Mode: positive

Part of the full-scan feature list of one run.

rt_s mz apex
759 354.941 6.1e0
760 153.969 1.3e1
760 517.381 1.3e1
760 112.968 1.1e1
760 100.967 9.1e0
761 128.960 1.5e1
761 101.076 1.5e1
761 201.011 1.2e1
761 363.316 7.1e0
761 142.959 6.1e0
761 182.972 4.2e1
761 473.346 2.5e1
761 243.894 2.3e1
761 340.375 1.0e1
762 140.960 2.0e1
762 161.976 6.1e0
762 114.014 5.1e0
762 407.346 1.7e1
762 101.971 5.1e0
763 130.970 1.0e1
763 165.992 2.8e1
763 112.524 2.0e1
764 429.325 3.5e1
764 338.282 8.7e0
764 137.971 1.2e1
764 101.966 8.1e0
765 468.403 2.5e1
765 117.964 1.1e1
766 112.519 2.5e1
767 385.306 2.6e1
767 100.016 1.9e1
767 128.960 1.4e1
767 112.969 7.1e0
767 429.336 4.2e1
767 473.360 2.8e1
767 156.992 1.0e1
768 149.952 8.7e0
768 113.970 3.4e1
768 102.100 1.3e1
768 185.992 8.1e0
769 223.997 2.2e1
769 101.074 1.2e1
769 114.021 9.5e0
769 113.522 5.1e0
769 141.000 2.9e1
769 113.020 2.5e1
769 291.902 6.9e0
770 245.891 1.2e1
771 258.903 1.0e1
771 163.991 8.1e0
771 114.968 6.1e0
771 102.510 8.2e0
772 385.299 2.6e1
772 112.522 2.3e1
772 140.961 1.7e1
772 154.969 1.9e1
773 144.987 1.5e1
773 509.285 1.3e1
773 407.345 1.2e1
773 429.334 2.5e1
773 473.252 8.1e0
774 112.965 7.3e0
775 183.965 6.3e0
775 242.888 5.5e0
775 165.988 2.1e1
775 101.075 1.6e1
776 140.997 2.6e1
776 102.095 1.2e1
776 430.329 1.1e1
776 163.998 9.1e0
776 112.518 2.3e1
776 142.988 1.7e1
776 130.967 1.0e1
776 178.996 9.1e0
777 114.018 9.7e0
777 112.967 9.1e0
777 341.271 1.0e1
777 295.903 5.1e0
778 337.285 3.1e1
778 145.960 2.0e1
778 201.009 1.6e1
778 117.964 1.3e1
779 111.981 8.1e0
779 407.349 7.1e0
780 101.511 1.3e1
780 100.957 8.1e0
780 186.984 3.5e1
780 141.003 3.2e1
780 110.974 5.5e0
781 102.095 1.2e1
781 245.883 9.2e0
781 284.921 1.4e1
781 149.032 1.1e1
781 112.955 5.1e0
782 113.020 3.0e1
782 101.013 1.0e1
782 126.964 5.1e0
783 101.075 1.5e1
783 109.525 5.1e0
783 111.525 4.3e1
784 165.992 2.5e1
784 385.300 1.3e1
784 169.983 8.8e0
784 102.131 8.1e0
784 101.970 5.8e0
784 110.979 5.6e0
785 144.989 1.3e1
785 102.100 9.1e0
785 196.000 9.0e0
785 101.010 6.9e0
786 100.015 1.8e1
787 149.028 9.1e0
787 291.885 5.1e0
788 113.970 2.6e1
788 156.995 1.2e1
789 102.508 6.1e0
789 141.001 3.6e1
789 124.960 7.4e0
790 112.519 2.7e1
790 186.985 2.4e1
790 285.919 8.1e0
790 100.957 6.3e0
790 284.922 1.6e1
792 113.524 5.1e0
793 223.994 2.7e1
793 138.986 1.0e1
794 108.027 7.1e0
794 163.994 6.1e0
795 243.894 2.9e1
795 145.958 1.8e1
795 137.975 1.6e1
796 243.889 2.7e1
797 186.984 3.9e1
797 113.967 3.1e1
797 483.283 2.5e1
797 114.020 1.5e1
797 117.965 1.2e1
797 101.509 1.2e1
797 570.446 8.6e0
798 142.993 1.1e1
798 110.523 7.1e0
798 130.976 7.1e0
798 539.202 3.4e1
798 153.965 1.2e1
798 102.132 6.1e0
798 542.203 5.1e0
799 115.969 3.1e1
799 101.075 2.5e1
799 242.895 5.1e0
799 447.255 3.6e1
799 154.979 2.7e1
799 270.107 2.0e1
799 491.296 1.1e1
800 578.199 1.6e1
800 487.349 1.4e1
800 112.967 7.1e0
800 539.194 3.3e1
800 100.956 1.0e1
801 223.995 2.9e1
801 302.977 1.8e1
801 102.097 1.1e1
801 540.211 9.1e0
801 145.962 2.4e1
801 142.998 2.1e1
801 536.192 1.6e1
801 179.002 1.1e1
801 159.970 6.1e0
802 196.007 7.1e0
802 241.893 2.4e1
802 100.015 2.3e1
803 137.969 1.4e1
803 125.982 7.1e0
803 109.522 6.1e0
803 531.382 7.6e0
803 126.967 6.1e0
803 149.957 5.6e0
804 158.967 1.8e1
804 101.070 1.5e1
804 144.994 1.2e1
804 224.992 9.1e0
805 539.199 3.3e1
805 117.964 1.2e1
805 102.508 9.1e0
805 182.203 9.1e0
805 100.960 6.7e0
806 312.269 3.3e1
806 243.892 3.2e1
806 115.968 2.9e1
806 101.012 1.1e1
806 242.889 8.1e0
806 110.525 5.8e0
806 447.262 3.4e1
806 154.969 1.5e1
807 113.019 3.2e1
807 113.966 2.5e1
807 145.957 1.7e1
807 243.889 3.1e1
807 241.887 1.7e1
807 101.008 7.1e0
809 124.963 8.1e0
